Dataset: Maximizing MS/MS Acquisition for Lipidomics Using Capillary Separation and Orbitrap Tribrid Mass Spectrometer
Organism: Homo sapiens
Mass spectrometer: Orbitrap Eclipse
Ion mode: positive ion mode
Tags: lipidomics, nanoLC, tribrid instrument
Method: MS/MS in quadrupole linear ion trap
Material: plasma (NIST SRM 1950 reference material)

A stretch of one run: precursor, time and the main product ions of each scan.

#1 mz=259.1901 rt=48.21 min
Strong, over 25%: 56.958 68.979 83.045 95.113 101.032 109.108 111.009 123.062 128.874 133.055 135.050 136.929 147.152 157.143 175.177 202.996 217.201 241.050

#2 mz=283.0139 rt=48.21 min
Weak, up to 25%: 54.946 | Strong, over 25%: 142.111

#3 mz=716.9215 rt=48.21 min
Weak, up to 25%: 442.859 483.961 514.777 | Strong, over 25%: 384.819 385.874 400.730 426.911 427.938 441.790 469.822 511.840 515.850 522.598 522.924 536.863 543.975 579.952 606.947

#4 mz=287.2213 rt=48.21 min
Weak, up to 25%: 123.064 133.142 135.145 203.058 213.081 269.204 | Strong, over 25%: 56.945 68.966 81.000 95.018 97.058 99.025 107.064 109.039 111.119 161.143 174.980 271.006

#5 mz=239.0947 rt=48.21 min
Weak, up to 25%: 54.998 56.906 59.015 69.081 74.039 83.011 88.942 92.040 95.985 97.093 102.097 111.015 124.093 142.016 184.004 | Strong, over 25%: 72.981 91.047 222.114

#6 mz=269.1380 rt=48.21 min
Weak, up to 25%: 55.906 58.936 69.024 80.971 88.030 97.959 102.082 107.081 135.059 139.027 154.076 158.115 168.061 228.095 242.060 | Strong, over 25%: 54.917 57.008 99.059

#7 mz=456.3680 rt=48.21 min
Weak, up to 25%: 71.063 74.106 100.101 100.872 149.020 168.920 199.090 214.012 230.970 231.286 232.079 340.177 356.890 357.223 385.183 386.372 439.370 | Strong, over 25%: 102.089

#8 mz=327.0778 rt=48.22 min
Weak, up to 25%: 73.007 88.082 94.992 98.989 148.924 152.851 154.010 170.900 216.222 225.086 229.016 230.088 232.867 234.098 244.042 252.084 | Strong, over 25%: 221.063 239.046

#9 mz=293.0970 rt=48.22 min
Weak, up to 25%: 57.054 58.909 69.103 83.050 95.056 97.127 120.922 135.082 149.064 167.056 197.052 205.972 209.201 232.833 237.055 251.112 | Strong, over 25%: 101.046 123.001

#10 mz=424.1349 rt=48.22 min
Weak, up to 25%: 89.011 101.008 102.067 132.968 191.128 239.194 283.096 323.087 352.301 355.371 368.110 379.207 381.681 382.272 395.716 | Strong, over 25%: 98.999 353.774 424.138

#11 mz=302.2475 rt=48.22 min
Weak, up to 25%: 54.938 70.941 81.063 85.003 122.985 141.043 213.002 | Strong, over 25%: 98.980

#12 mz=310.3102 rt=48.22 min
Weak, up to 25%: 54.920 57.013 59.944 69.012 83.109 88.053 95.037 97.063 118.087 120.956 123.118 149.033 165.998 250.039 264.998 293.357 | Strong, over 25%: 58.964 101.078

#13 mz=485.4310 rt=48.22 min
Weak, up to 25%: 57.063 89.017 103.016 123.157 199.085 203.152 284.925 356.691 357.429 358.017 358.653 373.708 384.877 443.152 | Strong, over 25%: 59.033 102.081 202.041 401.887

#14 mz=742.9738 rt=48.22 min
Weak, up to 25%: 163.138 184.147 383.863 399.816 411.682 411.995 426.492 426.886 467.757 524.981 538.190 577.921 | Strong, over 25%: 453.830 468.674 495.946 510.998 537.802 619.916

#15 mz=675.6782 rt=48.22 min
Weak, up to 25%: 135.099 147.032 161.003 203.179 243.216 369.045 398.864 482.774 583.866 | Strong, over 25%: 184.126 355.678 383.713 425.809 440.705 467.996 509.959 524.884 552.002

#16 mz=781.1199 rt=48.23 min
Weak, up to 25%: 146.825 383.299 425.757 426.296 440.068 468.024 509.835 519.342 568.994 576.543 583.969 651.839 722.512 | Strong, over 25%: 88.077 184.069 524.730 551.911 598.505

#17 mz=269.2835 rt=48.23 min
Weak, up to 25%: 56.954 69.025 71.069 81.061 85.116 93.028 97.053 111.138 125.018 134.989 152.861 185.050 195.094 213.143 240.977 | Strong, over 25%: 99.048

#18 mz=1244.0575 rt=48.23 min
Weak, up to 25%: 97.073 135.015 151.015 297.005 533.528 547.585 698.779 772.085 813.152 | Strong, over 25%: 165.020 283.066 285.256 299.120 809.625 827.789 828.487 828.802 977.877

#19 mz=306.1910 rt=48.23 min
Weak, up to 25%: 54.989 56.896 72.994 95.127 107.070 111.076 113.084 133.094 161.919 163.927 180.110 193.141 232.203 260.296 288.238 289.089 | Strong, over 25%: 88.037 99.021

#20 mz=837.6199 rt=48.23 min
Weak, up to 25%: 86.040 102.010 138.971 185.125 211.202 313.281 392.264 538.432 559.753 564.486 566.535 579.405 591.659 654.513 654.930 779.536 | Strong, over 25%: 183.983 778.698

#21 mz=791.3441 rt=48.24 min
Weak, up to 25%: 85.980 95.054 102.095 120.951 178.852 314.276 315.718 521.476 536.007 549.614 563.149 609.562 749.203 753.900 775.205 775.525 | Strong, over 25%: 184.049 315.239

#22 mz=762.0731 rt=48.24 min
Weak, up to 25%: 72.962 111.026 183.819 184.966 186.155 202.256 224.177 300.843 342.964 344.373 348.734 356.228 384.812 431.118 | Strong, over 25%: 88.113 102.105 184.179 299.095

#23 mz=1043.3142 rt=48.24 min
Weak, up to 25%: 356.904 372.425 464.416 469.286 504.567 534.894 557.947 | Strong, over 25%: 383.765 400.854 426.658 441.164 468.871 510.680 525.876 553.039 553.437 584.967 620.954

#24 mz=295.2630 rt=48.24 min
Weak, up to 25%: 57.000 72.993 91.044 221.185 226.996 229.017 | Strong, over 25%: 225.017

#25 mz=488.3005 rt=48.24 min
Weak, up to 25%: 71.076 86.040 88.086 110.987 119.056 126.985 142.040 156.921 159.171 199.137 294.316 310.279 425.374 430.077 452.546 470.430 | Strong, over 25%: 74.052 327.073

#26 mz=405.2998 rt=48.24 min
Strong, over 25%: 56.972 71.074 102.044 148.974 166.870 222.989 224.133 225.013 225.985 227.077 228.043 240.070 240.951 241.961 298.152 300.186 301.147 302.075

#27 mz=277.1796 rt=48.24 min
Weak, up to 25%: 121.112 183.986 221.049 | Strong, over 25%: 56.944 58.013 90.969 119.949 147.026 147.959 155.011 159.157 160.019 162.196 176.186 205.071 217.754 236.016 261.071

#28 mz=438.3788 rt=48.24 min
Weak, up to 25%: 100.139 177.227 284.685 305.889 311.305 322.349 352.774 394.224 396.373 396.774 421.428 | Strong, over 25%: 88.018 89.040 133.138 239.084 256.228 420.188 421.023

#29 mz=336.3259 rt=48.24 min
Strong, over 25%: 56.954 70.978 83.094 89.026 95.116 100.052 102.127 121.047 123.006 149.084 175.021 202.168 209.133 235.887 248.215 301.327 312.987 318.261

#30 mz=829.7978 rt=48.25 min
Weak, up to 25%: 81.067 83.029 95.086 109.050 111.112 184.061 225.283 227.136 272.282 299.269 341.197 529.245 563.317 569.655 646.508 708.560 | Strong, over 25%: 523.474 570.542

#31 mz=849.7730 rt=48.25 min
Weak, up to 25%: 83.102 121.027 135.073 265.134 551.458 551.954 575.327 575.716 577.493 604.666 790.619 791.637 | Strong, over 25%: 183.884 549.511 550.514 552.526 576.589 578.498

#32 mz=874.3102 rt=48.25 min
Weak, up to 25%: 94.987 104.142 135.049 145.978 183.981 314.864 516.080 575.488 575.901 576.349 577.580 601.517 603.559 709.341 815.556 838.556 839.187 | Strong, over 25%: 314.315

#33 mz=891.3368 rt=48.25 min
Weak, up to 25%: 80.925 102.086 270.788 360.784 530.393 619.852 665.695 670.143 697.419 721.296 727.514 735.249 806.709 832.077 | Strong, over 25%: 314.371 623.385 747.667 874.374

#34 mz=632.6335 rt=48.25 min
Weak, up to 25%: 252.181 282.269 354.784 382.682 397.264 397.806 399.073 425.061 439.766 467.311 481.744 523.781 524.124 | Strong, over 25%: 264.238 383.052 466.888 509.035 551.018

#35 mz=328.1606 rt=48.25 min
Weak, up to 25%: 56.988 72.993 83.058 89.957 91.035 97.121 99.027 102.085 154.151 175.020 226.983 229.030 229.993 234.040 286.067 | Strong, over 25%: 221.074 225.055 239.045

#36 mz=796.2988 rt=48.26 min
Weak, up to 25%: 86.022 88.119 399.674 427.020 468.897 483.772 509.930 510.999 523.503 526.830 553.237 557.909 584.005 645.063 652.818 | Strong, over 25%: 184.063 552.856 584.910

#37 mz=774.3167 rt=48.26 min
Weak, up to 25%: 356.680 400.096 | Strong, over 25%: 316.261 426.652 427.016 441.817 468.857 483.924 510.906 514.656 515.008 526.964 542.980 565.013 579.061 591.864 606.097 715.925

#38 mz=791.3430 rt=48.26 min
Weak, up to 25%: 87.991 314.028 314.366 381.650 407.958 436.847 480.446 521.351 522.231 555.040 751.192 763.385 776.319 | Strong, over 25%: 102.115 184.009 315.153 316.263 549.967

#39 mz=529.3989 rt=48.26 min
Weak, up to 25%: 71.056 127.131 159.033 368.266 369.650 380.050 427.743 431.365 457.937 470.439 512.271 513.894 | Strong, over 25%: 88.103 103.048 104.116 184.055 369.255 512.719

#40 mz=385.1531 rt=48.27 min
Weak, up to 25%: 72.982 73.992 90.966 166.888 221.019 226.082 228.969 239.048 240.139 283.000 299.105 | Strong, over 25%: 148.979 223.031 224.981 226.953 241.051 297.060 300.943

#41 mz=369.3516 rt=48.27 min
Weak, up to 25%: 56.964 71.044 83.082 149.095 150.989 166.981 268.906 298.981 301.062 355.053 | Strong, over 25%: 72.994 91.021 101.093 111.095 129.049 147.072 285.020 357.791

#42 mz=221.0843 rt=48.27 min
Weak, up to 25%: 56.964 72.985 73.935 74.965 89.114 91.030 91.992 93.009 95.093 107.010 109.051 121.119 135.033 139.165 176.941 205.242 208.984 | Strong, over 25%: 148.937

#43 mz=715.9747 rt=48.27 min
Weak, up to 25%: 398.878 400.949 472.884 515.028 547.911 563.937 564.904 | Strong, over 25%: 356.747 384.786 399.775 426.827 441.941 468.910 483.838 510.884 542.946 578.904 605.963

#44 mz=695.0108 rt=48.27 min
Weak, up to 25%: 227.062 281.080 295.702 312.993 355.110 387.748 471.924 513.822 587.969 | Strong, over 25%: 148.914 167.005 221.143 225.010 239.044 295.169 299.030 369.123 556.017

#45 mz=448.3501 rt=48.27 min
Weak, up to 25%: 71.920 88.109 162.923 168.020 199.043 343.874 360.165 360.929 | Strong, over 25%: 71.075 72.958 85.120 91.093 102.098 149.007 150.034 166.921 359.809 361.926

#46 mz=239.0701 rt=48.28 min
Weak, up to 25%: 58.996 68.981 80.970 95.088 105.039 109.103 123.100 136.906 148.886 151.001 163.008 179.078 183.046 | Strong, over 25%: 44.911 56.977 72.894 91.015 221.134

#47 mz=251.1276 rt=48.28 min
Weak, up to 25%: 56.932 69.036 81.104 95.093 97.051 105.023 117.054 119.951 134.986 149.049 151.988 153.048 163.041 174.976 191.195 233.122 | Strong, over 25%: 59.001 99.024

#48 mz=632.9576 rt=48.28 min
Strong, over 25%: 265.216 357.658 358.035 373.145 381.745 399.781 414.821 423.782 437.941 438.703 441.963 465.670 466.028 483.735 507.774 508.198 522.844 550.009

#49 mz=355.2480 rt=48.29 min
Weak, up to 25%: 56.981 71.063 74.925 87.988 95.077 121.145 147.081 151.176 165.136 175.096 221.082 249.207 267.180 268.998 277.157 302.871 | Strong, over 25%: 73.003 284.955

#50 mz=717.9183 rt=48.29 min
Weak, up to 25%: 485.991 544.934 553.054 | Strong, over 25%: 184.056 359.103 384.663 386.775 428.503 428.982 470.702 495.731 511.758 512.865 523.688 538.709 565.936 580.953 607.901

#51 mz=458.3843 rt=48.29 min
Weak, up to 25%: 70.991 74.034 103.134 109.108 121.106 153.201 185.075 308.106 315.122 356.936 358.752 399.743 440.212 | Strong, over 25%: 87.943 127.095 181.040 199.077 203.105

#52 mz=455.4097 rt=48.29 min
Weak, up to 25%: 70.916 97.050 102.069 111.010 123.129 148.965 167.124 183.962 194.966 213.229 225.203 271.176 355.696 357.804 371.828 385.967 413.789 | Strong, over 25%: 231.186

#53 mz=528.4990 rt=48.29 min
Weak, up to 25%: 88.078 89.095 105.069 127.034 184.963 347.291 356.985 369.251 390.291 484.399 495.275 497.556 512.291 523.253 | Strong, over 25%: 102.048 103.140 104.095 184.021

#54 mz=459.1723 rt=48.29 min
Weak, up to 25%: 91.007 159.082 294.980 296.081 370.249 | Strong, over 25%: 72.981 148.934 150.000 167.024 168.104 220.945 222.106 225.004 226.042 239.091 240.105 299.030 300.123

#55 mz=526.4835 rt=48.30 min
Weak, up to 25%: 88.080 123.085 151.080 284.191 325.777 327.324 356.936 385.076 399.861 400.341 435.115 456.392 | Strong, over 25%: 89.074 100.059 133.126 375.679 400.786 476.343

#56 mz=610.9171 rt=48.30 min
Weak, up to 25%: 72.940 221.071 239.044 240.125 284.940 286.216 299.115 299.828 384.392 384.754 426.686 468.666 510.973 511.289 514.838 584.086 | Strong, over 25%: 355.039 356.132

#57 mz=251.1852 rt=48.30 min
Weak, up to 25%: 96.054 97.057 98.964 100.993 139.956 148.979 149.989 158.979 163.029 172.921 207.099 | Strong, over 25%: 59.022 59.942 102.078 196.083 224.136 234.131 234.973

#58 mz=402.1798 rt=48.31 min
Weak, up to 25%: 72.888 148.982 167.057 171.168 228.062 299.791 314.195 | Strong, over 25%: 99.109 100.107 221.098 222.110 225.058 226.011 239.082 240.050 295.105 296.125 300.173

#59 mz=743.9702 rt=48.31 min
Weak, up to 25%: 184.040 356.686 384.961 454.798 469.036 470.153 483.745 512.314 514.752 525.885 578.613 | Strong, over 25%: 412.786 427.789 469.732 496.881 511.828 538.956 620.915

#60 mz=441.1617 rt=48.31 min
Weak, up to 25%: 54.944 88.106 95.035 102.015 152.987 159.098 354.773 356.968 370.449 370.875 381.103 398.954 | Strong, over 25%: 98.985 352.038

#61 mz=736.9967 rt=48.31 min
Weak, up to 25%: 383.651 399.661 442.754 469.307 511.243 557.854 | Strong, over 25%: 73.968 88.098 384.810 426.742 468.930 510.817 526.012 537.928 552.838 584.939 659.000 737.006

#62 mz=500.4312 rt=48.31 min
Weak, up to 25%: 58.927 117.055 203.215 275.144 386.764 398.278 | Strong, over 25%: 74.085

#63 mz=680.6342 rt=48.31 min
Weak, up to 25%: 88.040 89.044 102.076 210.186 388.737 428.794 430.955 472.938 487.739 662.319 | Strong, over 25%: 312.344 495.296 514.847 551.332 556.969 607.409 662.685 663.446

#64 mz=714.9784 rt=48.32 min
Strong, over 25%: 121.090 355.909 383.745 384.093 397.701 399.761 425.887 466.930 467.769 482.882 509.973 513.783 541.984 548.996 575.276 577.817 590.921 605.030

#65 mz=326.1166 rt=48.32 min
Weak, up to 25%: 56.966 68.881 71.050 88.034 88.945 95.039 97.026 117.069 137.060 165.169 179.126 182.968 284.069 298.085 309.323 | Strong, over 25%: 58.982 120.957 241.955

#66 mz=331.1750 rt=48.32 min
Weak, up to 25%: 54.960 57.008 71.019 73.019 80.896 83.095 85.091 88.098 91.003 92.107 95.086 107.998 117.043 289.018 313.091 | Strong, over 25%: 98.990 228.936 271.037

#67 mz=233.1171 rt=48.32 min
Weak, up to 25%: 68.986 104.976 135.061 149.092 158.972 163.006 178.018 187.108 | Strong, over 25%: 56.990 58.931 95.028 107.103 121.082 133.070 177.143 191.171 204.913 215.038

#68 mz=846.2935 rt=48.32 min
Weak, up to 25%: 166.894 225.015 227.085 228.802 237.123 295.142 299.049 301.176 356.799 369.198 413.414 549.727 551.223 742.505 791.620 | Strong, over 25%: 184.074 221.081 239.072

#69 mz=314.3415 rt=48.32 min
Weak, up to 25%: 56.993 57.955 71.054 79.058 82.985 99.043 100.096 153.146 225.980 240.975 | Strong, over 25%: 54.904 81.026 91.014 91.976 149.005 150.007 225.137

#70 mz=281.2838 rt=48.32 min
Weak, up to 25%: 67.031 81.084 97.043 123.154 134.911 149.951 221.000 224.994 | Strong, over 25%: 56.995 71.048 73.060 90.989 95.026 109.096 148.810 151.048 264.941 266.995

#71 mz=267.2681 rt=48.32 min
Weak, up to 25%: 69.100 70.993 81.083 83.022 85.018 95.099 96.974 101.074 121.010 133.009 149.150 165.032 179.168 207.193 249.086 | Strong, over 25%: 56.979 98.923 109.102

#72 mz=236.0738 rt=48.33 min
Weak, up to 25%: 56.049 58.922 76.901 83.016 104.108 107.083 118.986 135.141 149.008 152.027 162.009 179.092 | Strong, over 25%: 56.975 57.999 95.067 141.000 180.066 219.149

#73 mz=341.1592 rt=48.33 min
Weak, up to 25%: 56.979 71.102 74.964 81.022 83.096 85.001 95.069 269.014 281.133 299.208 | Strong, over 25%: 73.106 91.019 99.030 324.969

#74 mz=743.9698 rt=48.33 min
Weak, up to 25%: 428.015 537.891 538.896 | Strong, over 25%: 184.008 386.129 429.015 455.684 456.007 469.913 470.807 484.961 497.825 511.822 512.926 539.927 620.998 621.724 622.103
